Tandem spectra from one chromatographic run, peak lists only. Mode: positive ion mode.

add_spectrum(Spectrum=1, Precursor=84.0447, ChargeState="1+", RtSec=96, mass_to_charge=[84.0447, 56.0501, 57.0341, 54.9284, 65.0095], height=[100, 24, 2, 1, 1])

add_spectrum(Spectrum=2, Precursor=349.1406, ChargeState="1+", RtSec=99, mass_to_charge=[184.0632, 136.0614, 104.1070, 175.1184, 185.0666, 70.0657, 232.1537, 86.0967, 85.0287, 120.0805, 235.0665], height=[100, 17, 14, 11, 4, 4, 3, 3, 3, 2, 2])

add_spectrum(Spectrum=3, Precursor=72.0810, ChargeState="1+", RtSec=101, mass_to_charge=[72.0812, 55.0549, 57.0579, 56.0500, 53.0391, 67.8287, 50.6394, 54.1613, 65.6128, 55.8370], height=[100, 66, 26, 9, 5, 2, 2, 2, 2, 2])

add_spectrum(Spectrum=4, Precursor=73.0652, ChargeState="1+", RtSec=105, mass_to_charge=[73.0654, 56.0501, 55.0548, 56.0582, 59.0275, 66.0656, 67.1059, 50.3502, 55.0155], height=[100, 59, 22, 13, 11, 11, 11, 10, 10])

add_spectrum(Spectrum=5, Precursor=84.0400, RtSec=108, mass_to_charge=[56.0502, 57.0340, 55.0186, 76.8885], height=[100, 12, 6, 5])

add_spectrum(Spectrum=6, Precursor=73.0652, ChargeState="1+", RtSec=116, mass_to_charge=[73.0652, 56.0500, 55.0548, 55.0185, 62.6825, 70.8051], height=[100, 92, 33, 15, 14, 12])

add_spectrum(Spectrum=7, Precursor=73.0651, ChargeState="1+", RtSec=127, mass_to_charge=[73.0652, 56.0500, 55.0548, 55.9064, 69.2028, 58.1130, 51.9483, 56.0923], height=[100, 44, 32, 8, 6, 6, 5, 5])

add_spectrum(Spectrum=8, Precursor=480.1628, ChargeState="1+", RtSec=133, mass_to_charge=[184.0631, 104.1070, 98.9841, 173.0207, 120.0803, 467.2344, 473.4185, 258.9273, 229.8525], height=[100, 26, 20, 19, 3, 3, 3, 2, 2])

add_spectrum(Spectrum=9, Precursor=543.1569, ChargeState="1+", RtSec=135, mass_to_charge=[251.1016, 136.0751, 297.1073, 182.0805, 165.0540, 184.0631, 70.0291, 98.9844, 252.1051, 251.1254, 298.1098, 306.0884, 132.0215, 53.9886], height=[100, 44, 42, 41, 28, 22, 21, 12, 6, 5, 4, 3, 3, 2])

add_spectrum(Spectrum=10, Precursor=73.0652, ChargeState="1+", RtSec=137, mass_to_charge=[73.0653, 56.0501, 55.0549, 57.0341, 51.5038], height=[100, 39, 37, 8, 6])

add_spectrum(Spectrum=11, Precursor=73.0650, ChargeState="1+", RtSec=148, mass_to_charge=[73.0653, 56.0501, 55.0549, 57.0341, 67.5607, 56.8265], height=[100, 61, 21, 9, 8, 7])

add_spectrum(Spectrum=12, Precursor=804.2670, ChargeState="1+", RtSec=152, mass_to_charge=[414.0822, 471.1049, 70.0655, 436.0672, 382.0817, 173.0194, 396.0735, 415.0839, 311.0446, 397.0671, 323.0431, 268.0366, 455.7679, 151.8489, 243.7622, 152.0570, 69.9196, 60.8883], height=[100, 43, 14, 13, 13, 9, 8, 8, 8, 8, 7, 6, 6, 6, 5, 5, 5, 5])

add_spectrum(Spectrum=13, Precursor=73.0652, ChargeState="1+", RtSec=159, mass_to_charge=[73.0652, 56.0501, 55.0549, 63.9233, 62.7573], height=[100, 28, 15, 13, 12])

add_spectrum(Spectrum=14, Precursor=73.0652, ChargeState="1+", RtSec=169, mass_to_charge=[73.0652, 56.0501, 55.0549, 57.0341, 62.3252, 52.6207, 56.3903, 55.9360, 53.4157, 51.7379, 57.2835], height=[100, 44, 23, 16, 11, 9, 9, 9, 8, 8, 8])

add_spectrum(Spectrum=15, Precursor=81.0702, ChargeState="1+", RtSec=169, mass_to_charge=[81.0702, 79.0546, 53.0392, 75.0387], height=[100, 52, 32, 5])

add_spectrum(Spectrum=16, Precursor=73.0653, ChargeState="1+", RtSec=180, mass_to_charge=[73.0653, 56.0501, 55.0548, 57.0341, 51.5073, 56.9653], height=[100, 62, 39, 13, 9, 7])

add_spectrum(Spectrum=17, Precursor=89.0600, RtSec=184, mass_to_charge=[72.0449, 72.0813, 61.0289, 89.0600, 56.9654], height=[100, 25, 23, 7, 7])

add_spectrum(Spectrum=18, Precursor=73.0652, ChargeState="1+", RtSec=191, mass_to_charge=[73.0651, 56.0500, 55.0547, 57.0340, 54.2567, 51.6037], height=[100, 46, 21, 10, 8, 7])

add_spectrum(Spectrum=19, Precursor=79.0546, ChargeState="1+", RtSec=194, mass_to_charge=[56.9654, 63.9983, 79.0546, 61.0113, 77.1983, 65.6574, 61.4914, 71.3082, 63.4756], height=[100, 87, 23, 13, 10, 9, 9, 9, 8])

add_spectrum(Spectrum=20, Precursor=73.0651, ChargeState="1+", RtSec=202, mass_to_charge=[73.0652, 56.0500, 55.0549, 57.0341, 69.5393, 56.1529, 71.2001, 55.0073, 70.4849], height=[100, 50, 22, 8, 8, 7, 7, 7, 7])

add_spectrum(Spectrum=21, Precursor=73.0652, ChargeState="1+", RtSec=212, mass_to_charge=[73.0654, 56.0500, 55.0549, 57.0340, 56.9654], height=[100, 62, 22, 14, 13])

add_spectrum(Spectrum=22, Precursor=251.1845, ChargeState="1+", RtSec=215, mass_to_charge=[149.0227, 59.0497, 120.0570, 98.9843, 232.9278, 113.9374, 177.0544, 233.1895, 101.9602, 71.0545, 63.0928], height=[100, 22, 16, 5, 4, 3, 3, 3, 3, 2, 2])

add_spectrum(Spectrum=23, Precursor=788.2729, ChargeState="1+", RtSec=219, mass_to_charge=[398.0882, 455.1107, 370.0943, 70.0653, 427.1177, 410.0878, 240.0443, 70.0032], height=[100, 68, 68, 12, 11, 11, 9, 6])

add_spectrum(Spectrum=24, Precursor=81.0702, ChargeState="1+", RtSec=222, mass_to_charge=[81.0703, 79.0546, 53.0391, 72.0289, 65.0394], height=[100, 67, 14, 7, 6])

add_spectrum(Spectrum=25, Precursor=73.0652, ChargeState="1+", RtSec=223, mass_to_charge=[73.0651, 56.0500, 55.0548, 57.0341, 52.8410], height=[100, 60, 25, 13, 10])

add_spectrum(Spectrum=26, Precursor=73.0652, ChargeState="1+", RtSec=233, mass_to_charge=[73.0652, 56.0500, 55.0548, 56.9654, 51.1666, 58.8785, 60.6049, 53.0028], height=[100, 39, 19, 7, 7, 7, 7, 6])

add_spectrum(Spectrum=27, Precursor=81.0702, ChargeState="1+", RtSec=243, mass_to_charge=[81.0703, 79.0546, 53.0391, 56.9653], height=[100, 72, 10, 6])

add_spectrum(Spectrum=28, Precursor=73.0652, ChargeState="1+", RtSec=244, mass_to_charge=[73.0653, 55.0548, 56.0503, 57.6635, 62.8176, 51.5303, 51.5739], height=[100, 20, 19, 17, 15, 15, 15])

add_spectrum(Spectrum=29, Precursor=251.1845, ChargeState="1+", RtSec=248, mass_to_charge=[149.0230, 59.0498, 120.0570, 98.9843, 177.0542, 162.0991, 214.9179, 101.0595, 233.1913, 118.9430, 232.9285, 121.0279, 205.0146, 95.0855, 163.0745, 170.1824, 215.8132, 213.7736, 121.1021], height=[100, 21, 19, 13, 6, 5, 5, 5, 4, 4, 4, 4, 4, 4, 4, 3, 3, 3, 3])

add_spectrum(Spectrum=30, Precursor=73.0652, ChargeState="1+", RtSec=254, mass_to_charge=[73.0653, 56.0500, 55.0549, 54.9977], height=[100, 26, 13, 10])

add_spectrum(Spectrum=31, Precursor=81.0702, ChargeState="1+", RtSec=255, mass_to_charge=[81.0702, 79.0546, 53.0392, 62.9684], height=[100, 56, 9, 4])

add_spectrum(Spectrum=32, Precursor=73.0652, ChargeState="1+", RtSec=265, mass_to_charge=[73.0652, 55.0548, 56.0500, 56.9653, 57.0341, 51.4359, 62.8318, 51.4382], height=[100, 41, 19, 11, 10, 9, 8, 6])

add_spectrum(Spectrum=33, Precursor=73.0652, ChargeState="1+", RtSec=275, mass_to_charge=[73.0653, 55.0548, 56.0500, 57.0339, 57.3911, 51.5399], height=[100, 28, 22, 13, 12, 10])

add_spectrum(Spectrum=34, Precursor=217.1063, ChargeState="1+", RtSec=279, mass_to_charge=[69.0704, 217.1050, 155.0697, 173.0804, 111.1168, 111.0439, 89.0601, 86.0968, 83.0495, 55.0549, 143.1182, 129.0547, 83.0859, 101.0597, 95.0858, 150.0770, 176.9849, 129.1276, 170.9136, 67.0548, 57.0704, 73.0655], height=[100, 92, 80, 80, 62, 47, 24, 17, 15, 10, 9, 6, 6, 5, 5, 5, 4, 4, 4, 4, 4, 4])

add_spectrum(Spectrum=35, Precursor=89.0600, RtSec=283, mass_to_charge=[72.0448, 72.0812, 61.0289, 56.9653, 89.0599], height=[100, 29, 23, 21, 6])

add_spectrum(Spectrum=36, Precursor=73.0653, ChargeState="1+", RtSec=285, mass_to_charge=[73.0652, 56.0500, 60.8081, 70.5893, 52.0821, 60.2638], height=[100, 23, 22, 20, 19, 19])

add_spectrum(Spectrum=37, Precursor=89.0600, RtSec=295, mass_to_charge=[72.0448, 61.0289, 72.0813, 56.9654, 89.0602], height=[100, 24, 20, 9, 7])

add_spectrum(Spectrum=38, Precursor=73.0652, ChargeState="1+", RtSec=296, mass_to_charge=[73.0652, 56.9652, 64.7117, 56.0499, 56.6135, 66.3037, 52.3778, 53.1106, 57.6416], height=[100, 20, 19, 19, 15, 15, 13, 13, 12])

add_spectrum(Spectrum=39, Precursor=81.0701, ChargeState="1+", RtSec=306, mass_to_charge=[81.0702, 79.0546, 53.0393], height=[100, 61, 10])

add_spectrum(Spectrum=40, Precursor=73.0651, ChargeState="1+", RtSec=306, mass_to_charge=[73.0652, 55.0547, 56.0501, 61.0081, 52.0156, 55.1384, 51.2118], height=[100, 25, 17, 16, 14, 13, 13])

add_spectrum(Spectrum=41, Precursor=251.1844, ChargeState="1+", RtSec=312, mass_to_charge=[149.0228, 59.0498, 120.0562, 98.9843, 214.9179, 232.9272, 177.0550, 150.0258, 186.9218, 212.8427, 101.0596, 129.9079, 85.8840], height=[100, 23, 20, 13, 5, 5, 5, 4, 3, 3, 3, 3, 2])

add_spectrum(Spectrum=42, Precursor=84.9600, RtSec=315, mass_to_charge=[56.9655, 84.9600, 57.0340, 67.0548, 71.0734], height=[100, 31, 28, 28, 10])

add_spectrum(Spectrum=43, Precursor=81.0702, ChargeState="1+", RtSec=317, mass_to_charge=[81.0702, 79.0546, 63.9436], height=[100, 67, 6])

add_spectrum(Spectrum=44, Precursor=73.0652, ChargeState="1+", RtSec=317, mass_to_charge=[73.0653, 55.0548, 56.0500, 56.9654, 66.0687, 51.4956, 61.0594, 67.2089, 53.0391, 53.4074], height=[100, 47, 20, 15, 8, 7, 7, 7, 6, 6])

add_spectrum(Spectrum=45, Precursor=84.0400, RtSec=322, mass_to_charge=[56.0501, 56.9653, 67.0546, 57.0341], height=[100, 38, 19, 10])

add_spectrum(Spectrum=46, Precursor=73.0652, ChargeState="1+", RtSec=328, mass_to_charge=[73.0653, 55.0548, 56.0501, 56.9654, 71.0373, 61.9156], height=[100, 13, 13, 9, 9, 7])

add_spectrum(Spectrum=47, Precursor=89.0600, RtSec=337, mass_to_charge=[72.0449, 72.0812, 56.9654, 61.0290, 89.0599], height=[100, 29, 22, 11, 5])

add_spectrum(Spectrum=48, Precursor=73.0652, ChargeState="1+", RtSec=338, mass_to_charge=[73.0652, 55.0548, 56.0501, 62.8207, 57.7762, 54.3726, 50.6586, 56.9652, 50.5299], height=[100, 24, 21, 10, 8, 8, 7, 7, 7])

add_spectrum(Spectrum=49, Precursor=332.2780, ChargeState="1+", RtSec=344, mass_to_charge=[137.0592, 167.0692, 98.9844, 101.1160, 79.0292], height=[100, 96, 10, 6, 5])

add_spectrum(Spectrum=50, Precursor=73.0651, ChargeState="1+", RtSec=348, mass_to_charge=[73.0651, 55.0549, 56.0501, 56.9654, 56.0541, 60.2647, 56.6194, 57.9831, 55.1026], height=[100, 26, 17, 17, 11, 10, 9, 9, 8])

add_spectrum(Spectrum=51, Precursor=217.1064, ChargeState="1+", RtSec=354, mass_to_charge=[69.0704, 111.1168, 155.0697, 217.1051, 173.0801, 111.0441, 89.0601, 101.0599, 55.0548, 83.0494, 176.9842, 57.0704, 129.1278, 95.0855, 129.0695, 129.0543, 67.0546, 71.0860, 199.0965, 73.0655, 81.0702, 71.0494], height=[100, 74, 57, 54, 53, 31, 18, 10, 10, 5, 5, 5, 5, 4, 4, 4, 3, 3, 3, 3, 3, 3])

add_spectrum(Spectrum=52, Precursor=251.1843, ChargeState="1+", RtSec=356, mass_to_charge=[149.0228, 59.0497, 120.0570, 214.9176, 98.9844, 232.9256, 150.0261, 101.0595, 163.0746, 194.9415, 148.9748, 50.9280], height=[100, 24, 21, 13, 6, 6, 4, 4, 4, 3, 3, 2])

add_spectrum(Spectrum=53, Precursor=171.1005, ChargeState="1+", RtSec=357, mass_to_charge=[111.0804, 69.0704, 171.0994, 107.0853, 153.0904, 93.0701, 125.0958, 69.0340, 99.0442, 95.0859, 109.1013, 135.1168, 153.1275, 83.0858, 57.0341, 97.0650, 81.0702, 117.0546, 79.0546, 89.0713, 135.0649, 55.0548], height=[100, 78, 64, 58, 50, 47, 47, 43, 42, 35, 33, 30, 29, 29, 27, 24, 22, 21, 20, 17, 17, 17])

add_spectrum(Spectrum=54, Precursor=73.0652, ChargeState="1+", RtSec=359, mass_to_charge=[73.0652, 55.0548, 56.0500, 56.9655], height=[100, 32, 31, 14])

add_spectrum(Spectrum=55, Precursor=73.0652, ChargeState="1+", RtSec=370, mass_to_charge=[73.0652, 55.0548, 56.9653, 56.0500, 60.1140, 57.0339], height=[100, 31, 29, 28, 6, 5])

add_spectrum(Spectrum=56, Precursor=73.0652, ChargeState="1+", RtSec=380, mass_to_charge=[73.0653, 55.0547, 56.0501, 56.9654, 71.2560, 66.1080], height=[100, 26, 26, 23, 12, 12])

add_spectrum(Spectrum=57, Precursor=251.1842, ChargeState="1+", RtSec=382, mass_to_charge=[149.0227, 59.0498, 120.0571, 98.9844, 214.9180, 232.9275, 101.0597, 233.1911, 235.9429, 177.0538, 81.8800, 81.0704], height=[100, 21, 14, 11, 6, 5, 4, 3, 3, 2, 2, 2])

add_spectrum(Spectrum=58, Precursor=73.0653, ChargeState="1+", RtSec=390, mass_to_charge=[73.0652, 55.0548, 67.5560, 70.6044, 71.2310, 69.5916, 56.0499, 54.7521], height=[100, 19, 11, 10, 10, 10, 10, 9])

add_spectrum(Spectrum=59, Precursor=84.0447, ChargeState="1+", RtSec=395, mass_to_charge=[84.0447, 56.0500, 56.9654, 58.9497], height=[100, 9, 3, 1])

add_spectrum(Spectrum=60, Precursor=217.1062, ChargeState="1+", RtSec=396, mass_to_charge=[69.0704, 155.0697, 111.1169, 173.0804, 217.1053, 111.0441, 89.0600, 83.0497, 101.0600, 176.9844, 55.0549, 129.0696, 129.0548, 71.0495, 199.0954, 73.0651, 57.0705, 71.0859, 182.2227, 95.0857, 67.0548, 121.0659], height=[100, 63, 61, 57, 56, 28, 19, 12, 10, 5, 5, 4, 4, 4, 4, 3, 3, 3, 3, 3, 3, 2])

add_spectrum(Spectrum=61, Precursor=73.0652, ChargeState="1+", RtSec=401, mass_to_charge=[73.0653, 56.0500, 55.0547, 57.0705, 63.9887, 61.0464, 50.6395, 53.2735], height=[100, 30, 10, 7, 7, 6, 5, 5])

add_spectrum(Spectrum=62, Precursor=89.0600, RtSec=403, mass_to_charge=[72.0449, 72.0813, 61.0290, 56.9655, 89.0600], height=[100, 26, 23, 16, 7])

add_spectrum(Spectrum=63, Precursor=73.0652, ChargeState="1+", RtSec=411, mass_to_charge=[73.0653, 55.0549, 56.0501, 57.0341, 71.0800, 63.0772, 56.1301, 53.8811, 55.8686], height=[100, 12, 10, 9, 8, 7, 7, 6, 6])

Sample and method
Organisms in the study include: Bacteria, Fungi
Instrument: Q Exactive Plus
This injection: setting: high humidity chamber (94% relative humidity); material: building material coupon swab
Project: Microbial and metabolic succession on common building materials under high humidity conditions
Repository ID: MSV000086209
